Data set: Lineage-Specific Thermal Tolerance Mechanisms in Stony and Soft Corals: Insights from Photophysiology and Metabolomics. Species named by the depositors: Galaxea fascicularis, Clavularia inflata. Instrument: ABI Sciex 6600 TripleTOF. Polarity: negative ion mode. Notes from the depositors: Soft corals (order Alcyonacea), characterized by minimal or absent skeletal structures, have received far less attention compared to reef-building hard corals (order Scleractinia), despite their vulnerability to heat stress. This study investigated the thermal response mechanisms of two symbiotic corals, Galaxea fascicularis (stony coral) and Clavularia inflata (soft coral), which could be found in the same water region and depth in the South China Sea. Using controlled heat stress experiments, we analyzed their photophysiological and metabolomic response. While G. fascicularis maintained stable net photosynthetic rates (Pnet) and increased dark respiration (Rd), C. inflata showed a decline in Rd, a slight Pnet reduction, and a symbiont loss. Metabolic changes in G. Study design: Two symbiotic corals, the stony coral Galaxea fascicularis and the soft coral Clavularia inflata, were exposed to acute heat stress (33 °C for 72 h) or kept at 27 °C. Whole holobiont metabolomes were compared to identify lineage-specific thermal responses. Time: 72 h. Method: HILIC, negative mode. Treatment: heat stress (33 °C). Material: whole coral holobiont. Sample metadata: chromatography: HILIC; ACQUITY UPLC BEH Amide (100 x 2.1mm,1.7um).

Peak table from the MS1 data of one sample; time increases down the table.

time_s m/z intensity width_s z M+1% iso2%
170 515.990 2.5e3 9 - - -
171 640.075 1.0e4 4 1 40 64
171 525.229 2.9e3 3 - - -
171 291.108 2.9e3 3 - - -
172 414.189 1.1e4 3 1 29 -
172 755.486 5.2e3 3 1 51 45
172 297.028 4.3e3 3 - - -
172 766.187 2.9e3 5 - - -
172 505.337 3.2e4 4 1 28 -
172 466.092 2.4e4 3 1 20 -
172 441.305 1.5e4 4 1 23 -
172 516.127 1.0e4 4 1 20 -
172 639.242 7.8e3 3 - - -
172 345.127 6.0e3 5 - - -
172 640.257 5.9e3 6 - - -
172 601.256 4.4e3 4 - - -
172 712.235 4.0e3 5 - - -
172 764.189 2.9e3 5 - - -
172 658.285 2.4e3 5 - - -
173 430.252 4.2e4 3 1 22 -
173 742.454 2.7e4 4 1 45 42
173 992.556 2.4e4 3 1 81 -
173 738.422 1.5e4 3 1 43 51
173 709.232 5.9e3 7 - - -
173 349.272 5.1e3 3 - - -
173 492.232 4.5e3 3 - - -
173 447.258 3.8e3 6 - - -
173 609.276 3.1e3 13 - - -
173 711.232 2.6e3 4 - - -
174 1017.495 1.1e4 5 - - -
174 1019.493 7.8e3 8 1 40 -
174 210.040 6.5e3 5 - - -
174 503.320 5.9e3 5 - - -
174 440.179 4.3e3 3 - - -
174 625.078 4.1e3 3 - - -
174 181.060 2.5e3 3 - - -
174 498.146 1.1e4 7 1 25 -
174 714.418 7.3e3 3 - - -
174 696.244 6.2e3 7 1 69 -
174 630.368 4.0e3 4 - - -
174 605.202 3.5e3 3 - - -
174 756.416 3.0e3 6 - - -
174 672.258 2.6e3 6 - - -
175 260.076 4.1e4 6 1 15 -
175 690.255 3.7e4 5 1 49 -
175 273.108 3.3e4 3 - - -
175 632.308 2.6e4 4 1 27 69
175 437.204 2.2e4 3 1 20 -
175 654.290 2.1e4 7 1 34 78
175 241.081 1.9e4 3 - - -
175 706.232 1.7e4 7 - - -
175 197.092 1.1e4 3 - - -
175 555.137 9.9e3 4 1 27 -
175 566.380 8.3e3 4 - - -
175 710.228 7.4e3 7 - - -
175 716.446 6.9e3 6 1 48 -
175 450.149 3.8e3 3 - - -
175 676.149 2.9e3 3 - - -
175 642.500 2.9e3 5 - - -
175 642.262 2.8e3 7 - - -
175 481.157 2.6e3 4 - - -
175 527.228 2.5e3 4 - - -
175 609.167 4.2e4 4 1 23 29
175 492.342 4.1e4 5 1 21 -
175 477.306 3.6e4 3 - - -
175 501.282 2.8e4 3 - - -
175 594.435 2.6e4 3 1 36 -
175 708.229 2.2e4 6 - - -
175 196.061 1.9e4 7 1 12 -
175 327.231 1.6e4 3 - - -
175 478.317 1.6e4 3 - - -
175 217.028 1.1e4 8 - - -
175 623.350 7.2e3 3 - - -
175 297.144 7.2e3 3 - - -
175 393.111 7.0e3 4 - - -
175 993.524 6.9e3 5 - - -
175 611.243 6.5e3 6 1 44 53
175 335.221 6.4e3 3 - - -
175 459.260 6.1e3 3 - - -
175 537.257 5.9e3 4 - - -
175 342.237 5.3e3 4 - - -
175 718.314 5.3e3 4 - - -
175 655.401 5.1e3 6 - - -
175 192.066 5.0e3 3 - - -
175 563.233 4.4e3 6 - - -
175 413.172 3.7e3 3 - - -
175 661.514 3.3e3 6 - - -
175 568.397 3.1e3 3 - - -
175 586.261 3.0e3 4 - - -
176 655.478 3.0e4 6 1 35 -
176 540.318 1.8e4 3 1 29 -
176 1045.518 1.4e4 4 1 64 93
176 552.300 1.3e4 4 1 36 -
176 366.127 1.1e4 3 - - -
176 374.173 9.3e3 3 - - -
176 626.343 8.9e3 6 - - -
176 715.447 7.5e3 6 - - -
176 767.427 7.1e3 4 - - -
176 765.429 6.3e3 5 1 37 -
176 1023.659 5.6e3 3 - - -
176 957.471 5.0e3 6 - - -
176 457.255 5.0e3 3 - - -
176 1083.494 4.9e3 6 1 56 41
176 321.242 4.6e3 4 - - -
176 375.133 4.5e3 4 - - -
176 457.297 4.0e3 6 - - -
176 537.269 3.9e3 5 - - -
176 1088.498 3.8e3 3 - - -
176 408.155 3.8e3 4 - - -
176 997.639 3.7e3 4 - - -
176 473.273 3.5e3 3 - - -
176 769.403 3.5e3 6 - - -
176 448.145 3.2e3 8 - - -
176 525.218 3.1e3 5 - - -
176 1044.513 2.9e3 6 - - -
176 643.266 2.7e3 4 - - -
176 1055.735 2.4e3 6 - - -
177 577.295 4.4e4 4 - - -
177 578.299 3.7e4 3 1 33 38
177 669.494 2.3e4 4 1 35 -
177 584.333 6.4e3 5 - - -
177 568.113 4.9e3 4 - - -
177 582.319 4.3e3 4 - - -
177 399.097 3.4e3 6 - - -
177 490.327 4.2e4 4 1 28 -
177 751.417 4.1e4 5 1 60 94
177 552.362 3.0e4 4 1 31 46
177 520.324 2.5e4 4 1 31 -
177 594.363 1.2e4 4 1 39 -
177 536.149 8.4e3 4 - - -
177 487.239 7.8e3 3 - - -
177 1180.754 6.2e3 3 1 57 61
177 328.221 4.8e3 2 - - -
177 666.234 3.2e3 5 - - -
177 536.284 3.1e3 4 - - -
177 1081.491 3.1e3 6 - - -
177 869.547 2.7e3 4 - - -
178 576.281 1.5e4 3 - - -
178 276.061 5.9e3 3 - - -
178 1122.812 5.7e3 4 - - -
178 538.348 5.0e3 4 - - -
178 614.388 5.0e3 3 - - -
178 376.183 4.3e3 4 - - -
178 1025.518 3.6e3 6 - - -
178 1000.665 3.5e3 3 - - -
178 534.270 3.0e3 3 - - -
178 625.232 2.8e3 4 - - -
178 627.229 2.8e3 9 - - -
179 759.322 3.3e4 3 1 38 -
179 871.567 6.8e3 4 - - -
179 943.644 5.7e3 4 - - -
179 555.306 5.2e3 4 - - -
179 325.199 5.1e3 4 - - -
179 322.102 5.0e3 5 - - -
179 356.981 4.3e3 6 - - -
179 354.984 4.0e3 16 - - -
179 462.986 3.8e3 4 - - -
179 301.982 3.6e3 23 - - -
179 942.613 3.4e3 3 - - -
179 193.978 3.2e3 22 - - -
179 140.975 3.0e3 10 - - -
179 142.972 3.0e3 5 - - -
179 643.479 3.0e3 4 - - -
179 409.984 2.7e3 10 - - -
179 407.987 2.5e3 6 - - -
179 528.305 3.7e4 6 - - -
179 529.303 2.5e4 3 - - -
179 517.317 2.2e4 6 - - -
179 522.266 2.1e4 6 1 24 36
179 909.547 1.9e4 3 1 41 -
179 574.210 1.7e4 6 - - -
179 243.170 1.5e4 3 - - -
179 562.229 1.4e4 6 - - -
179 987.575 1.2e4 3 1 63 60
179 462.837 1.2e4 6 1 33 -
179 576.208 1.0e4 6 - - -
179 600.375 1.0e4 3 - - -
179 1009.495 8.2e3 4 - - -
179 360.094 7.0e3 4 - - -
179 1007.495 6.7e3 3 1 63 -
179 492.231 6.3e3 5 1 37 -
179 195.975 4.3e3 13 - - -
179 406.194 2.5e3 6 - - -
179 578.207 2.4e3 3 - - -
180 885.545 2.7e4 3 1 46 21
180 927.610 2.6e4 3 1 57 -
180 881.513 1.8e4 3 1 54 -
180 174.040 1.5e4 3 - - -
180 554.296 1.5e4 4 - - -
180 258.061 1.4e4 3 - - -
180 959.545 1.2e4 3 1 55 57
180 214.071 1.2e4 3 - - -
180 331.112 1.2e4 4 - - -
180 883.528 1.1e4 4 1 50 -
180 138.055 1.0e4 3 - - -
180 182.045 6.1e3 3 - - -
180 505.297 4.4e3 3 - - -
180 985.555 4.3e3 4 1 87 -
180 354.165 3.6e3 4 - - -
180 433.242 3.3e3 7 - - -
